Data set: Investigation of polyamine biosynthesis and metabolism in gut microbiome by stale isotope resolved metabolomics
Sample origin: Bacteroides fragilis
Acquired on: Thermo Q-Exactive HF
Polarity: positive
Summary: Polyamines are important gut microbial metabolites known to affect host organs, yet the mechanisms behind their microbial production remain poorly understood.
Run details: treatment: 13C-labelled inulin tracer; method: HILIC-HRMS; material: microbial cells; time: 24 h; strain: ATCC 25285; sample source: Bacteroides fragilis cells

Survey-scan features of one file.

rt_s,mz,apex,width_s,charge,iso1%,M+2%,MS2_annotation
730,104.0710,3.0e6,33,-,-,-,C4H10NO2+
730,88.0763,7.8e6,6,-,-,-,
730,383.3996,6.7e6,277,1,27,-,
733,118.0866,4.1e6,13,-,-,-,
733,59.0612,3.4e6,3,-,-,-,
738,59.0612,3.3e6,4,-,-,-,
739,102.1282,5.9e6,8,-,-,-,
740,212.0952,1.2e7,214,-,-,-,C7H18NO4S+
740,88.0763,7.8e6,8,-,-,-,C4H10NO+
745,59.0612,3.1e6,5,-,-,-,
747,100.0761,1.2e7,69,-,-,-,
747,88.0763,8.3e6,4,-,-,-,C4H10NO+
749,102.1282,5.8e6,7,-,-,-,
749,118.0866,4.0e6,8,-,-,-,
750,59.0612,3.3e6,5,-,-,-,
754,59.0612,3.1e6,2,-,-,-,
754,226.1550,2.7e7,20,1,12,1,C11H20N3O2+
755,59.0612,3.5e6,6,-,-,-,
758,102.1282,5.5e6,1,-,-,-,
758,118.0866,4.1e6,5,-,-,-,
759,88.0763,8.3e6,17,-,-,-,
759,102.1282,5.7e6,3,-,-,-,
759,59.0612,3.5e6,2,-,-,-,
763,210.0610,3.4e6,14,1,7,2,C6H8O7 [M+NH4]+
765,59.0612,3.2e6,2,-,-,-,
766,59.0612,3.5e6,2,-,-,-,
767,88.0763,8.1e6,7,-,-,-,
768,59.0612,3.4e6,2,-,-,-,
769,215.0163,6.3e6,16,-,-,-,
770,102.1282,5.6e6,10,-,-,-,
770,59.0612,3.5e6,3,-,-,-,
770,104.0710,3.0e6,12,-,-,-,C4H10NO2+
771,104.0710,2.9e6,33,-,-,-,C4H10NO2+
772,88.0763,7.8e6,2,-,-,-,
773,59.0612,3.6e6,7,-,-,-,
779,88.0763,7.9e6,4,-,-,-,
780,59.0612,3.4e6,4,-,-,-,
781,88.0763,7.5e6,2,-,-,-,
781,381.1625,7.2e6,19,-,-,-,
781,102.1282,5.2e6,3,-,-,-,
785,121.0651,3.4e6,3,-,-,-,C8H9O+
786,88.0763,7.8e6,5,-,-,-,
786,102.1282,5.1e6,5,-,-,-,
788,102.1282,5.4e6,3,-,-,-,
789,100.0761,1.2e7,40,1,6,-,
789,88.0762,8.1e6,3,-,-,-,
790,59.0612,3.3e6,3,-,-,-,
791,175.1442,5.2e6,16,1,9,-,C8H19N2O2+
792,59.0611,3.1e6,2,-,-,-,
795,88.0762,8.2e6,9,1,5,-,
795,102.1281,5.7e6,9,1,7,-,
796,59.0611,3.4e6,4,-,-,-,
797,104.1074,4.9e6,3,-,-,-,C5H14NO [M]+
797,59.0612,3.1e6,2,-,-,-,
799,104.1074,9.3e6,2,-,-,-,C5H14NO [M]+
799,121.0650,6.8e6,14,-,-,-,C8H9O+
800,121.0651,7.0e6,10,-,-,-,C8H9O+
800,138.0914,5.8e6,22,1,9,-,C8H12NO+
802,59.0612,3.4e6,4,-,-,-,
803,88.0763,8.3e6,20,-,-,-,
804,59.0612,3.5e6,5,-,-,-,
811,121.0651,4.5e6,6,-,-,-,C8H9O+
811,118.0866,3.7e6,2,-,-,-,
814,200.1394,1.2e7,21,1,10,1,C9H18N3O2+
814,102.1282,5.0e6,8,-,-,-,
814,59.0612,3.1e6,2,-,-,-,
816,104.1073,1.5e8,19,-,-,-,C5H14NO [M]+
818,105.1107,1.0e7,9,1,2,-,
818,109.1241,8.2e6,18,-,-,-,
818,118.0865,3.8e6,2,-,-,-,
821,88.0762,8.0e6,5,-,-,-,
821,203.1504,7.1e6,17,1,9,1,
823,59.0612,3.4e6,3,-,-,-,
825,59.0612,3.5e6,3,-,-,-,
825,102.1282,4.9e6,11,-,-,-,
826,88.0763,8.1e6,4,-,-,-,
826,118.0865,3.7e6,3,-,-,-,
828,59.0612,3.4e6,2,-,-,-,
831,59.0612,3.7e6,5,-,-,-,
831,105.1108,3.0e6,3,-,-,-,
834,59.0612,3.7e6,3,-,-,-,
838,88.0763,7.9e6,11,-,-,-,
838,102.1282,5.2e6,14,-,-,-,
838,118.0866,4.1e6,11,-,-,-,
838,59.0612,3.5e6,3,-,-,-,
839,151.6256,6.8e6,6,-,-,-,
840,59.0612,3.5e6,2,-,-,-,
841,118.0866,3.9e6,5,-,-,-,
842,59.0612,3.6e6,4,-,-,-,
844,151.6256,7.5e6,5,2,17,-,
845,151.6256,7.6e6,10,-,-,-,
845,59.0612,3.5e6,2,-,-,-,
851,62.0608,2.9e6,6,-,-,-,
853,189.1598,1.2e7,16,1,10,-,Nepsilon;nepsilon;nepsilon-trimethyllysine; C9H20N2O2 [M+H]+
853,118.0865,4.3e6,17,-,-,-,
853,104.1074,3.7e6,5,-,-,-,C5H14NO [M]+
853,88.0763,8.0e6,13,-,-,-,
853,102.1282,5.1e6,17,-,-,-,
855,59.0612,3.9e6,7,1,4,-,
856,88.0763,7.7e6,2,-,-,-,
857,230.1501,3.5e6,17,1,12,-,C10H20N3O3+
861,133.0973,1.3e7,3,-,-,-,C5H13N2O2+
861,102.1282,5.2e6,3,-,-,-,
861,116.0709,4.7e6,3,-,-,-,C5H10NO2+
863,88.0763,7.9e6,5,-,-,-,
863,102.1282,4.9e6,4,-,-,-,
867,116.0709,1.1e7,5,-,-,-,C5H10NO2+
868,88.0763,7.6e6,2,-,-,-,
868,102.1282,5.0e6,6,-,-,-,
868,59.0612,3.9e6,14,-,-,-,
871,88.0762,7.7e6,2,-,-,-,
874,133.0972,3.7e7,24,1,0,-,C5H13N2O2+
874,116.0709,1.3e7,20,1,6,-,C5H10NO2+
874,115.0869,4.6e6,24,-,-,-,C5H11N2O+
874,59.0611,3.7e6,3,-,-,-,
874,186.1238,4.4e6,23,-,-,-,
875,102.1282,4.8e6,5,-,-,-,
875,114.0553,3.0e6,17,-,-,-,C5H8NO2+
878,59.0612,3.5e6,4,-,-,-,
880,59.0612,3.6e6,4,-,-,-,
881,102.1282,4.8e6,9,-,-,-,
884,246.1813,1.1e7,18,1,14,6,
887,100.0761,1.3e7,123,1,6,-,
887,88.0762,8.0e6,30,-,-,-,
888,102.1282,5.2e6,2,-,-,-,
888,59.0612,3.8e6,6,-,-,-,
890,102.1281,5.1e6,2,-,-,-,
891,59.0611,3.6e6,2,-,-,-,
892,118.0865,4.5e6,37,-,-,-,
893,59.0611,4.0e6,5,-,-,-,
894,102.1282,5.3e6,8,-,-,-,
894,59.0612,3.6e6,2,-,-,-,
900,59.0611,3.8e6,5,-,-,-,
901,88.0762,8.0e6,2,1,5,-,
902,118.0865,4.5e6,37,-,-,-,
902,254.1610,6.4e7,31,1,12,1,
902,102.1281,5.1e6,4,-,-,-,
902,189.1347,4.7e6,18,1,9,-,Targinine; C7H16N4O2 [M+H]+
903,88.0762,8.2e6,2,-,-,-,
904,102.1282,4.5e6,2,-,-,-,
905,102.1281,4.8e6,1,-,-,-,
905,59.0611,3.9e6,1,-,-,-,
907,88.0762,8.6e6,6,-,-,-,
907,102.1282,5.2e6,6,-,-,-,
908,112.0873,8.2e6,27,1,6,1,C5H9N3 [M+H]+
908,216.1344,3.2e6,20,1,10,-,C9H18N3O3+
908,59.0611,3.9e6,3,-,-,-,
910,88.0762,8.2e6,3,-,-,-,
921,88.0762,7.8e6,5,-,-,-,
921,102.1282,4.8e6,13,-,-,-,
921,266.1612,3.0e6,23,-,-,-,C12H20N5O2+
921,59.0612,3.8e6,4,-,-,-,
926,59.0612,3.5e6,5,-,-,-,
927,88.0763,7.9e6,6,-,-,-,
928,59.0611,3.1e6,1,-,-,-,
929,102.1282,4.9e6,32,-,-,-,
932,59.0611,3.3e6,1,-,-,-,
933,59.0612,3.5e6,2,-,-,-,
935,59.0612,3.3e6,2,-,-,-,
936,147.1129,1.2e7,3,-,-,-,
937,118.0866,4.2e6,5,-,-,-,
938,147.1129,1.9e7,2,-,-,-,
939,59.0612,3.6e6,3,-,-,-,
940,270.1561,6.5e6,27,-,-,-,C11H20N5O3+
940,59.0612,3.0e6,2,-,-,-,
941,84.0814,1.1e7,4,-,-,-,
942,59.0612,3.3e6,4,-,-,-,
943,118.0866,4.3e6,4,-,-,-,
945,84.0814,4.1e7,5,1,4,-,
946,99.0921,3.6e6,2,-,-,-,C5H11N2+
946,88.0763,8.1e6,22,-,-,-,
948,84.0814,4.9e7,3,-,-,-,
950,84.0813,5.6e7,2,-,-,-,
950,118.0865,4.2e6,5,-,-,-,
952,293.2183,3.1e6,19,1,13,-,
953,147.1127,1.7e8,20,1,7,-,
954,130.0864,2.5e7,19,1,7,-,
954,128.0708,3.7e7,22,1,6,-,C6H10NO2+
954,102.0918,1.3e7,21,1,5,-,
954,99.0921,8.1e6,18,1,6,-,C5H11N2+
954,118.0866,4.7e6,3,-,-,-,
954,85.0847,4.0e6,19,-,-,-,
956,84.0813,6.2e7,8,-,-,-,
958,84.0813,5.5e7,3,1,0,-,
958,59.0611,3.2e6,6,-,-,-,
961,118.0865,4.4e6,30,-,-,-,
961,102.1281,4.4e6,6,-,-,-,
962,100.0761,1.3e7,83,-,-,-,
962,88.0762,8.2e6,8,1,6,-,
963,59.0612,3.0e6,3,-,-,-,
968,84.0814,2.4e7,2,-,-,-,
969,84.0814,2.1e7,2,-,-,-,
969,228.1456,1.5e7,23,1,10,-,C9H18N5O2+
970,59.0612,3.3e6,4,-,-,-,
972,59.0612,3.4e6,1,-,-,-,
973,84.0814,1.5e7,7,-,-,-,
974,102.1282,4.9e6,8,-,-,-,
975,59.0611,3.4e6,2,1,4,-,
976,102.1281,4.5e6,2,-,-,-,
983,102.1282,4.6e6,7,-,-,-,
983,59.0612,3.4e6,6,-,-,-,
984,88.0762,8.0e6,9,-,-,-,
984,59.0611,3.3e6,1,-,-,-,
986,59.0611,3.2e6,2,-,-,-,
987,102.1281,4.7e6,5,-,-,-,
987,128.0708,3.2e6,7,-,-,-,
988,130.0976,4.3e7,5,-,-,-,C5H12N3O+
988,127.0980,2.3e7,5,-,-,-,
988,129.1136,3.2e6,4,-,-,-,
989,112.0874,6.5e6,4,-,-,-,C5H10N3+
990,70.0658,3.9e6,5,-,-,-,
990,84.0814,3.2e6,7,-,-,-,
991,102.1282,4.6e6,8,-,-,-,C6H16N+
991,59.0612,3.2e6,4,-,-,-,
994,130.0976,5.8e7,6,-,-,-,C5H12N3O+
994,127.0980,2.9e7,6,1,0,-,C5H11N4+
994,129.1137,5.2e6,6,1,6,-,
995,59.0612,2.9e6,3,-,-,-,
995,88.0763,7.2e6,3,-,-,-,
995,349.2306,4.0e6,18,-,-,-,C12H29N8O4+
995,176.1162,3.6e6,22,-,-,-,
996,175.1189,2.2e8,25,1,7,-,
996,112.0873,9.5e6,18,1,6,-,C5H10N3+
996,129.1137,5.9e6,4,-,-,-,
996,70.0658,5.8e6,9,-,-,-,
997,130.0976,6.6e7,12,1,0,-,C5H12N3O+
997,173.1035,6.3e6,21,1,7,-,
997,131.1010,3.9e6,19,-,-,-,
997,174.0875,3.2e6,19,-,-,-,C6H12N3O3+
998,145.1085,3.9e6,16,-,-,-,C5H13N4O+
998,146.0925,2.8e6,23,-,-,-,C5H12N3O2+
1001,70.0658,4.9e6,3,-,-,-,
1001,102.1282,4.9e6,14,-,-,-,C6H16N+
1001,118.0866,4.4e6,44,-,-,-,
1001,59.0612,3.4e6,3,-,-,-,
1004,70.0658,3.7e6,2,-,-,-,
1004,59.0612,3.3e6,3,-,-,-,
1006,70.0658,3.0e6,2,-,-,-,
1008,88.0763,8.3e6,27,-,-,-,
1013,59.0612,3.3e6,1,-,-,-,
1017,102.1282,4.6e6,20,-,-,-,C6H16N+
1018,59.0612,3.3e6,5,-,-,-,
1019,59.0612,3.2e6,2,-,-,-,
1020,59.0612,3.2e6,2,-,-,-,
1022,127.0980,3.4e6,1,-,-,-,C5H11N4+
1022,59.0612,3.1e6,1,-,-,-,
1023,59.0612,3.3e6,2,-,-,-,
1024,88.0763,8.2e6,2,-,-,-,
1024,127.0980,2.9e6,1,-,-,-,C5H11N4+
1025,59.0612,3.4e6,2,-,-,-,
1027,59.0612,3.5e6,3,-,-,-,
1029,59.0612,3.2e6,1,-,-,-,
1029,88.0763,7.9e6,5,-,-,-,
1030,59.0612,3.1e6,1,-,-,-,
1030,118.0866,4.2e6,1,-,-,-,
1030,214.1298,3.5e7,24,-,-,-,C8H16N5O2+
1032,88.0763,7.9e6,1,-,-,-,
1032,215.1332,3.2e6,24,-,-,-,
1033,59.0612,3.3e6,5,-,-,-,
1033,88.0762,7.9e6,2,-,-,-,
1034,88.0763,7.7e6,1,-,-,-,
1035,100.0761,1.2e7,40,1,6,-,
1035,88.0763,8.0e6,4,-,-,-,
1036,118.0866,4.3e6,11,-,-,-,
1037,244.1405,6.2e6,29,-,-,-,C9H18N5O3+
1038,59.0612,3.5e6,3,-,-,-,
1040,102.1282,4.8e6,7,-,-,-,C6H16N+
1042,59.0612,2.8e6,1,-,-,-,
1043,118.0866,4.0e6,3,-,-,-,
1044,88.0763,7.8e6,4,-,-,-,
1044,102.1282,4.3e6,4,-,-,-,C6H16N+
1044,59.0612,2.9e6,1,-,-,-,
1045,118.0865,4.2e6,4,-,-,-,
1046,88.0762,7.9e6,5,-,-,-,
1048,102.1282,4.4e6,2,-,-,-,C6H16N+
1049,102.1282,4.5e6,5,1,6,-,C6H16N+
1050,88.0763,7.7e6,3,-,-,-,
1050,118.0866,4.2e6,1,-,-,-,
1050,59.0611,3.0e6,2,-,-,-,
1054,59.0612,2.9e6,3,-,-,-,
1054,88.0762,7.4e6,3,-,-,-,
1055,102.1282,4.0e6,3,-,-,-,C6H16N+
1057,59.0612,2.9e6,2,-,-,-,
1057,88.0763,7.5e6,5,-,-,-,
1059,59.0612,2.9e6,1,-,-,-,
1060,59.0612,3.0e6,1,-,-,-,
1061,118.0866,4.0e6,20,-,-,-,
1063,88.0763,7.3e6,2,-,-,-,
1065,100.0761,1.1e7,14,-,-,-,
1065,102.1282,4.1e6,8,1,7,-,C6H16N+
1066,88.0762,7.5e6,2,1,5,-,
1067,59.0612,2.8e6,1,-,-,-,
1068,88.0762,7.3e6,2,-,-,-,
1073,88.0763,7.4e6,2,-,-,-,
1076,88.0763,7.4e6,3,1,5,-,
1076,118.0866,3.9e6,1,-,-,-,
1076,100.0761,1.1e7,23,-,-,-,
1077,102.1282,4.0e6,1,1,7,-,C6H16N+
1078,102.1282,4.1e6,6,1,0,-,C6H16N+
1079,88.0763,7.0e6,2,-,-,-,
1080,88.0762,7.4e6,2,-,-,-,
1085,88.0762,7.5e6,6,-,-,-,
1088,88.0763,7.3e6,4,1,4,-,
1088,102.1282,4.0e6,7,-,-,-,C6H16N+
1091,88.0763,7.2e6,1,-,-,-,
1093,88.0762,7.5e6,6,1,0,-,
1095,102.1282,4.1e6,8,-,-,-,C6H16N+
1097,88.0763,7.4e6,4,1,5,-,
1097,102.1283,3.8e6,2,-,-,-,C6H16N+
1102,100.0761,1.1e7,9,1,6,-,
1102,88.0762,7.3e6,3,1,0,-,
1102,102.1282,4.0e6,8,1,6,-,C6H16N+
1106,88.0763,7.1e6,2,-,-,-,
1106,88.0763,7.2e6,3,-,-,-,
1110,102.1282,4.1e6,2,1,7,-,C6H16N+
1110,118.0866,4.0e6,11,-,-,-,
1111,88.0763,6.9e6,2,-,-,-,
1113,100.0761,1.0e7,16,-,-,-,
1113,88.0762,7.2e6,5,-,-,-,
1113,102.1282,3.8e6,6,1,6,-,
1117,88.0763,7.3e6,3,-,-,-,
1121,88.0763,7.1e6,1,-,-,-,
1121,118.0866,3.9e6,15,-,-,-,
1123,88.0763,7.1e6,2,1,0,-,
1123,102.1282,4.0e6,15,-,-,-,C6H16N+
1125,100.0761,1.0e7,37,-,-,-,
1126,88.0762,7.2e6,4,-,-,-,
1128,88.0762,6.9e6,2,1,0,-,
1129,88.0763,6.6e6,1,-,-,-,
1131,88.0763,7.0e6,2,-,-,-,
1136,102.1282,4.1e6,5,1,7,-,C6H16N+
1137,88.0762,7.1e6,5,-,-,-,
1137,118.0866,4.2e6,5,-,-,-,
1137,88.0763,6.6e6,2,-,-,-,
1138,118.0866,3.9e6,4,-,-,-,
1138,102.1282,3.9e6,6,1,0,-,C6H16N+
1141,88.0763,7.1e6,3,-,-,-,
1143,88.0763,6.9e6,1,-,-,-,
1145,102.1282,3.9e6,3,1,7,-,C6H16N+
1149,102.1282,3.7e6,3,1,7,-,C6H16N+
1150,88.0763,6.9e6,1,-,-,-,
1154,88.0763,7.1e6,3,-,-,-,
1157,88.0763,7.0e6,3,-,-,-,
1159,88.0762,6.9e6,6,-,-,-,
1160,102.1282,4.0e6,10,-,-,-,C6H16N+
1160,118.0866,3.9e6,18,-,-,-,
1161,102.1282,3.5e6,1,-,-,-,C6H16N+
1164,88.0762,6.8e6,2,-,-,-,
1168,102.1282,3.8e6,10,-,-,-,C6H16N+
1169,88.0763,6.9e6,1,-,-,-,
1170,88.0762,7.0e6,2,-,-,-,
1172,102.1282,3.5e6,1,-,-,-,C6H16N+
1173,88.0762,7.0e6,6,-,-,-,
1179,102.1282,3.7e6,7,-,-,-,C6H16N+
1179,88.0763,6.7e6,1,-,-,-,
1181,102.1281,3.7e6,4,1,7,-,C6H16N+
1184,88.0762,6.8e6,4,-,-,-,
1187,102.1282,3.7e6,4,-,-,-,C6H16N+
1187,88.0763,6.6e6,1,-,-,-,
1190,88.0763,6.9e6,4,-,-,-,
1191,88.0762,6.9e6,2,-,-,-,
1192,102.1281,3.7e6,12,1,0,-,C6H16N+
1195,88.0762,6.9e6,3,-,-,-,
1199,88.0762,6.9e6,4,-,-,-,
1202,88.0762,6.9e6,2,-,-,-,
1202,88.0763,6.9e6,2,-,-,-,
1206,88.0762,6.6e6,1,-,-,-,
1207,88.0762,6.7e6,3,-,-,-,
1211,88.0762,6.8e6,3,-,-,-,
1214,88.0762,6.8e6,6,-,-,-,
1214,102.1281,3.7e6,20,1,0,-,C6H16N+
1215,88.0763,6.7e6,1,-,-,-,
1215,118.0865,3.7e6,74,1,6,-,
1220,88.0762,6.7e6,1,1,0,-,
1221,88.0763,6.4e6,1,1,0,-,
1223,88.0762,6.9e6,3,-,-,-,
1223,102.1281,3.7e6,5,1,6,-,C6H16N+
1223,100.0761,1.0e7,26,1,6,-,
1226,102.1281,3.5e6,1,-,-,-,C6H16N+
1228,88.0762,6.7e6,1,-,-,-,
1229,88.0762,6.8e6,3,-,-,-,
1231,102.1282,3.5e6,8,1,7,-,C6H16N+
1232,88.0762,6.4e6,2,-,-,-,
1237,88.0762,6.8e6,6,-,-,-,
1237,102.1282,3.6e6,4,1,6,-,C6H16N+
1243,88.0762,6.5e6,4,1,0,-,
1248,88.0762,6.5e6,4,1,0,-,
1248,118.0865,3.6e6,23,-,-,-,
1248,100.0761,9.6e6,16,-,-,-,
1249,88.0763,6.2e6,1,-,-,-,
1253,88.0762,6.6e6,3,-,-,-,
1259,88.0763,6.3e6,1,-,-,-,
1260,102.1281,3.2e6,4,-,-,-,C6H16N+
